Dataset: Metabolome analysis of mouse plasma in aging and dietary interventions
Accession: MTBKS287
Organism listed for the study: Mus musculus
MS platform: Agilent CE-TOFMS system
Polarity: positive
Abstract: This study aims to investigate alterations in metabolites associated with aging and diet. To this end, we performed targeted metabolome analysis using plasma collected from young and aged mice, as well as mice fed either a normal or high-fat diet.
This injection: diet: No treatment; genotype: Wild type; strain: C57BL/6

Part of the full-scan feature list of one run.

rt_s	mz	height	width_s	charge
347	66.648	4.6e3	5	-
348	107.069	3.9e3	8	-
348	297.239	3.1e3	17	-
349	67.238	2.9e3	5	-
350	66.587	4.7e3	7	-
351	66.033	8.7e3	3	-
352	425.212	6.7e3	9	-
352	64.016	3.1e3	14	-
352	116.986	4.8e3	19	-
352	182.033	3.1e3	51	-
352	385.291	2.7e3	25	-
353	122.059	3.8e3	370	-
354	151.095	4.3e3	25	-
354	66.230	8.7e3	12	-
354	487.358	3.2e3	153	-
354	66.964	3.2e3	5	-
355	385.298	2.6e3	17	1
356	425.220	6.7e3	11	-
357	153.031	7.2e3	106	-
362	297.239	2.8e3	5	-
364	425.213	6.7e3	13	-
364	65.855	1.1e4	8	-
364	116.996	4.9e3	9	-
365	162.990	3.8e3	11	-
365	68.019	3.7e3	6	-
365	135.023	3.5e3	3	-
365	84.961	2.6e3	81	-
366	64.018	3.5e3	22	-
367	68.023	3.9e3	7	-
367	64.976	2.7e3	5	-
368	66.992	3.3e3	8	-
368	67.219	3.2e3	7	-
369	297.238	2.7e3	3	-
370	67.025	3.3e3	11	-
370	66.498	5.2e3	9	-
370	66.945	3.4e3	8	-
371	69.000	5.0e3	16	-
372	116.996	4.3e3	4	-
372	67.011	3.2e3	5	-
372	67.238	3.0e3	13	-
374	97.170	5.4e3	5	-
374	97.203	3.3e3	10	-
374	64.020	2.6e3	9	-
374	83.149	2.6e3	6	-
374	165.013	2.5e3	6	-
374	162.990	3.8e3	11	-
375	67.332	2.6e3	5	-
376	371.255	8.0e3	7	-
376	79.990	6.7e3	5	-
376	415.283	6.5e3	7	1
376	341.246	5.9e3	5	-
376	269.191	3.9e3	7	1
376	274.876	3.7e3	4	-
376	132.992	3.7e3	7	-
376	297.227	3.5e3	7	-
376	401.270	3.3e3	6	-
376	503.337	3.2e3	7	-
377	441.189	9.8e3	8	1
377	327.229	8.1e3	8	1
377	70.991	7.4e3	5	-
377	101.001	5.8e3	5	-
377	190.912	5.4e3	4	-
377	283.205	4.9e3	7	1
377	138.032	4.6e3	8	-
377	326.208	4.5e3	6	-
377	459.312	4.4e3	7	1
377	313.217	3.7e3	9	-
378	124.923	7.3e3	5	-
378	473.329	2.6e3	7	1
378	547.359	2.6e3	7	-
379	175.055	5.0e3	7	-
380	175.060	4.9e3	5	-
384	66.785	3.8e3	7	-
385	425.213	4.4e3	4	-
386	55.037	1.0e4	19	-
386	66.253	8.1e3	5	-
386	66.305	6.9e3	7	-
386	165.058	5.0e3	6	-
386	135.023	3.1e3	5	-
386	64.016	3.2e3	23	-
387	66.404	6.0e3	4	-
387	64.975	2.8e3	5	-
388	311.254	4.0e3	9	-
390	69.000	5.3e3	7	-
390	68.020	3.9e3	12	-
390	66.230	8.1e3	6	-
390	83.149	2.6e3	19	-
391	425.220	5.7e3	10	-
391	162.991	4.1e3	17	-
391	67.021	3.2e3	5	-
392	68.016	4.5e3	7	-
394	355.281	5.6e3	35	-
394	68.996	5.3e3	10	-
394	97.212	2.6e3	6	-
395	93.049	3.5e3	11	-
395	165.003	2.9e3	3	-
396	66.955	3.4e3	9	-
396	67.214	3.2e3	8	-
396	68.074	2.8e3	6	-
397	67.361	2.8e3	5	-
398	251.073	3.2e3	94	-
398	197.229	2.6e3	62	-
398	55.037	1.1e4	7	-
398	66.253	8.0e3	7	-
398	288.254	6.1e3	95	-
398	68.023	4.0e3	6	-
399	205.196	8.1e3	95	-
399	425.219	6.7e3	7	1
399	107.069	3.7e3	10	-
399	66.926	3.4e3	12	-
400	152.130	3.3e3	92	-
400	67.266	2.8e3	5	-
400	67.021	3.4e3	7	-
400	67.318	2.6e3	8	-
402	68.997	5.5e3	3	-
402	135.023	2.9e3	17	-
402	162.995	3.5e3	13	-
402	67.162	3.4e3	5	-
403	182.038	2.7e3	7	-
404	70.066	9.6e3	4	-
404	489.318	4.3e3	5	-
406	64.980	2.8e3	5	-
407	66.695	4.1e3	6	-
408	66.606	4.7e3	6	-
408	93.053	3.5e3	11	-
408	66.808	3.9e3	4	-
408	107.072	3.9e3	32	-
408	67.356	2.6e3	8	-
410	66.766	4.1e3	5	-
410	66.503	5.0e3	5	-
411	66.521	5.4e3	8	-
412	67.162	3.5e3	13	-
412	69.000	5.0e3	21	-
412	67.002	3.3e3	7	-
414	68.997	5.2e3	13	-
414	97.211	2.5e3	7	-
416	55.037	9.8e3	7	-
416	66.681	4.5e3	6	-
416	162.991	3.7e3	17	-
417	107.073	3.8e3	7	-
418	84.960	2.7e3	33	-
420	151.095	4.1e3	12	-
421	65.940	9.5e3	7	-
422	425.213	6.5e3	17	-
423	68.076	2.7e3	5	-
424	66.615	4.7e3	5	-
424	65.996	9.2e3	8	-
424	66.028	9.0e3	8	-
425	55.037	1.1e4	4	-
425	116.986	4.5e3	10	-
425	66.879	3.4e3	5	-
426	107.069	3.8e3	8	-
427	116.996	4.6e3	20	-
427	93.049	3.8e3	29	-
427	64.016	3.3e3	14	-
428	164.984	2.7e3	26	-
428	165.013	2.5e3	26	-
428	297.245	2.8e3	27	-
429	66.568	4.9e3	11	-
429	68.067	2.7e3	6	-
432	153.035	6.4e3	8	-
432	97.173	4.0e3	25	-
432	66.230	8.3e3	4	-
434	55.037	1.1e4	7	-
434	68.017	4.4e3	16	-
434	66.644	4.4e3	5	-
434	66.766	4.0e3	7	-
436	116.986	5.3e3	13	-
436	66.662	4.7e3	7	-
436	117.006	3.3e3	4	-
436	51.105	2.5e3	26	-
437	151.095	4.2e3	15	-
437	64.019	3.4e3	5	-
438	65.883	1.1e4	9	-
438	135.027	3.0e3	53	-
438	267.228	2.6e3	27	-
438	297.239	2.7e3	13	-
440	162.995	3.1e3	3	-
442	425.213	6.4e3	15	-
442	316.287	3.1e3	95	-
443	97.170	4.1e3	8	-
443	67.238	2.9e3	4	-
445	65.939	9.8e3	7	-
445	107.073	4.0e3	25	-
446	66.277	7.5e3	6	-
446	66.822	3.8e3	11	-
447	67.200	3.2e3	10	-
448	117.092	9.8e3	95	-
448	377.330	3.2e3	54	-
450	116.997	4.7e3	9	-
451	153.035	6.3e3	9	-
451	162.995	3.6e3	11	-
451	135.023	3.3e3	8	-
452	153.031	7.4e3	47	-
452	165.063	5.4e3	84	-
452	162.991	4.4e3	17	-
452	93.053	3.4e3	29	-
454	97.171	5.5e3	7	-
455	66.974	3.3e3	5	-
456	69.056	7.7e3	48	-
456	66.413	6.2e3	8	-
456	65.996	9.1e3	6	-
456	66.728	4.0e3	6	-
456	107.069	3.8e3	15	-
456	83.149	2.7e3	55	-
458	297.245	2.6e3	14	-
459	151.095	4.2e3	30	-
461	135.027	3.0e3	15	-
462	153.035	6.3e3	9	-
462	116.996	4.7e3	12	-
462	162.995	4.0e3	5	-
462	66.573	4.9e3	7	-
462	165.014	2.6e3	9	-
463	147.041	2.5e3	92	-
464	425.220	6.6e3	25	-
464	182.033	3.3e3	59	-
464	297.239	2.7e3	6	-
466	66.230	8.4e3	9	-
466	66.502	5.4e3	7	-
466	421.354	3.0e3	94	-
468	65.986	9.3e3	8	-
468	425.213	6.5e3	4	-
468	66.615	4.6e3	6	-
468	67.021	3.2e3	9	-
468	68.076	2.8e3	5	-
469	117.009	2.7e3	5	-
470	153.031	6.6e3	7	-
470	67.266	2.8e3	7	-
471	73.064	6.3e3	25	-
471	68.017	4.3e3	19	-
471	67.025	3.3e3	6	-
474	105.003	7.2e3	3	-
474	130.966	5.7e3	3	-
474	237.071	4.9e3	3	-
474	179.028	4.5e3	87	-
474	182.033	3.8e3	13	-
476	125.039	1.0e4	4	-
476	736.868	7.7e3	10	-
476	532.900	7.3e3	11	-
476	940.819	7.3e3	8	-
476	872.843	6.5e3	9	-
476	252.951	6.1e3	4	-
476	115.037	4.3e3	34	-
476	295.948	3.8e3	15	-
476	635.880	3.6e3	11	-
476	703.864	3.4e3	6	-
476	196.964	3.3e3	4	-
476	264.952	3.1e3	7	-
476	238.975	3.1e3	3	-
476	53.000	2.8e3	13	-
476	123.004	2.8e3	15	-
476	816.184	2.6e3	8	-
477	108.986	1.1e4	15	-
477	95.048	6.4e3	7	-
477	113.019	5.0e3	9	-
477	101.020	4.1e3	9	-
477	941.329	3.1e3	5	-
477	907.345	3.1e3	7	2
477	669.377	2.9e3	5	2
477	975.165	2.8e3	5	-
478	82.028	9.1e3	12	-
478	974.818	1.1e4	8	-
478	804.847	7.3e3	10	-
478	884.163	3.1e3	6	-
478	601.387	3.1e3	9	2
478	929.495	3.0e3	7	-
478	975.320	3.0e3	5	-
478	861.508	3.0e3	8	3
480	69.058	6.7e3	6	-
480	385.292	3.6e3	8	1
480	101.024	4.7e3	12	-
482	413.324	5.8e3	168	-
482	429.320	3.0e3	159	1
482	369.301	7.0e3	135	-
482	341.266	5.0e3	202	-
482	608.876	4.5e3	23	-
482	66.441	3.4e3	7	-
483	531.394	2.9e3	43	-
484	66.172	7.2e3	5	-
484	281.248	4.4e3	41	1
484	457.353	4.1e3	311	-
484	159.972	3.8e3	11	-
486	325.272	7.2e3	42	-
486	267.229	6.1e3	41	-
486	311.254	1.0e4	44	-
486	66.029	5.4e3	10	-
486	245.189	2.8e3	43	-
487	253.216	4.7e3	43	-
487	68.017	3.3e3	9	-
487	540.896	3.1e3	10	-
488	113.023	3.1e3	22	-
490	310.237	6.3e3	39	-
491	65.678	1.0e4	5	-
492	66.559	3.4e3	7	-
492	65.865	7.2e3	4	-
492	487.359	4.7e3	98	-
492	531.393	2.7e3	7	-
493	65.893	7.0e3	3	-
493	66.029	6.4e3	7	-
493	338.268	3.0e3	38	-
494	66.160	9.0e3	6	-
494	225.074	2.8e3	18	-
494	355.281	9.5e3	189	-
494	153.030	2.6e3	10	-
495	101.020	3.2e3	21	-
497	457.346	3.6e3	5	-
503	297.239	5.5e3	43	-
503	66.955	2.7e3	10	-
506	385.291	3.3e3	29	-
506	64.980	3.2e3	5	-
506	67.021	2.8e3	7	-
507	65.874	9.1e3	6	-
507	426.220	2.9e3	49	-
509	122.059	4.3e3	205	-
511	531.383	2.8e3	4	-
513	67.238	2.8e3	7	-
514	66.272	7.3e3	7	-
516	116.986	4.8e3	9	-
516	93.054	2.9e3	30	-
516	66.709	4.1e3	8	-
517	75.080	5.4e3	23	-
517	83.149	2.6e3	15	-
518	66.738	4.0e3	4	-
518	107.069	3.2e3	5	-
518	66.319	6.7e3	9	-
518	66.432	5.7e3	7	-
520	425.219	7.7e3	44	-
520	151.094	4.8e3	11	-
520	179.030	3.1e3	9	-
522	107.072	3.7e3	15	-
522	93.050	3.3e3	10	-
523	119.020	5.2e3	5	-
523	104.005	3.1e3	7	-
523	147.041	2.9e3	130	-
524	162.990	5.8e3	14	-
524	102.011	2.7e3	5	-
524	105.007	2.6e3	7	-
524	197.002	2.6e3	5	-
524	97.171	7.5e3	45	-
525	66.343	6.5e3	9	-
526	66.757	4.0e3	6	-
527	68.017	4.0e3	23	-
527	67.002	3.3e3	7	-
529	65.874	1.1e4	5	-
529	153.030	5.0e3	5	-
530	66.940	3.2e3	8	-
530	67.190	3.2e3	5	-
532	66.371	6.5e3	11	-
532	83.149	2.5e3	13	-
532	385.291	2.6e3	16	-
534	66.230	8.7e3	7	-
534	66.653	4.4e3	9	-
534	90.978	2.8e3	19	-
534	66.024	8.7e3	8	-
534	116.986	4.7e3	9	-
535	97.216	2.6e3	9	-
536	67.200	3.3e3	8	-
536	64.979	2.7e3	7	-
536	66.775	3.7e3	3	-
537	162.991	5.8e3	9	-
537	66.615	4.7e3	9	-
538	116.991	7.0e3	3	-
538	162.995	5.0e3	16	-
538	165.013	2.7e3	22	-
538	182.033	2.6e3	25	-
539	93.050	3.5e3	15	-
540	66.644	4.6e3	7	-
540	311.260	4.5e3	7	-
540	66.691	4.3e3	6	-
540	267.228	2.5e3	15	-
541	66.502	5.3e3	5	-
541	297.239	2.7e3	4	-
542	385.291	2.7e3	12	-
543	67.162	3.4e3	5	-
545	297.245	2.6e3	4	-
546	66.860	3.7e3	6	-
547	75.080	5.7e3	53	-
547	66.903	3.5e3	5	-
547	125.039	2.8e3	69	-
548	68.022	4.1e3	18	-
549	182.032	2.6e3	6	-
552	65.996	9.2e3	9	-
553	66.672	4.5e3	4	-
553	83.149	2.5e3	7	-
555	66.601	4.7e3	5	-
555	93.053	3.4e3	11	-
556	66.249	7.8e3	5	-
556	64.017	3.3e3	37	-
557	66.738	3.9e3	5	-
557	67.238	2.9e3	7	-
558	66.503	5.3e3	5	-
560	55.037	1.0e4	4	-
560	66.766	3.9e3	5	-
560	182.033	2.9e3	24	-
561	68.998	5.8e3	56	-
561	64.019	3.2e3	7	-
562	67.323	2.7e3	5	-
563	153.031	5.7e3	10	-
564	116.986	4.5e3	9	-
564	107.072	4.1e3	45	-
